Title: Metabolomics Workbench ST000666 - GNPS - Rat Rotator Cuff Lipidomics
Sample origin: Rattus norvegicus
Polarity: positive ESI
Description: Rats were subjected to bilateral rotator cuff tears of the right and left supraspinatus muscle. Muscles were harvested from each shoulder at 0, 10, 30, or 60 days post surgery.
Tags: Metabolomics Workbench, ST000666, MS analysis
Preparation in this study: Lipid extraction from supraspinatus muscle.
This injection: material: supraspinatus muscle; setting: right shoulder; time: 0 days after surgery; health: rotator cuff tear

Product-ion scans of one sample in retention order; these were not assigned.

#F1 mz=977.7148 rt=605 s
strong (>30%): 917.701 940.753
medium (5-30%): 599.503

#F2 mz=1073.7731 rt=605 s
strong (>30%): 977.753
medium (5-30%): 195.035 1073.770
weak (<5%): 940.744

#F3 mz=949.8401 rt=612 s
strong (>30%): 602.522 652.538 932.781 939.814
medium (5-30%): 599.504 600.505 601.520 628.539 649.519 650.522 651.535 903.743
weak (<5%): 576.505 627.535

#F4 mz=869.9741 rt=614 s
strong (>30%): 561.488 563.504 601.519 860.770
medium (5-30%): 573.488 575.502 587.503 589.522 843.743

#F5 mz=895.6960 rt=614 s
strong (>30%): 881.760
medium (5-30%): 599.503 895.708
weak (<5%): 601.518 863.749

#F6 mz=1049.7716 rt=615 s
strong (>30%): 599.503 601.516 625.516 627.534
medium (5-30%): 195.036 578.523 579.522 597.489 629.551 907.768 924.800 1049.765
weak (<5%): 889.768

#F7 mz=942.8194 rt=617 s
strong (>30%): 577.518 623.504 649.518 922.786
medium (5-30%): 575.505 905.761
weak (<5%): 601.519

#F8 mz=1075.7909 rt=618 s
strong (>30%): 195.035 942.764
medium (5-30%): 577.517 922.786 1075.788

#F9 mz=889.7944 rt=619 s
strong (>30%): 889.797
medium (5-30%): 59.063 877.788
weak (<5%): 575.504 576.507 577.511 578.518 579.524 580.526 589.514 590.520 591.526 592.527 600.507 601.510 602.518 603.524 604.527 605.544 860.767 872.765 876.796 886.986

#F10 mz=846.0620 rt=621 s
strong (>30%): 575.501 831.743
medium (5-30%): 551.502 625.517 627.536 813.727

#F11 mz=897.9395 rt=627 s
strong (>30%): 589.518 591.534 601.519 888.799
medium (5-30%): 575.503 603.535 615.531 871.780

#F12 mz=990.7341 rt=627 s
strong (>30%): 905.756 976.831 990.732
medium (5-30%): 599.500 603.534 627.534 629.549
weak (<5%): 601.517 959.806
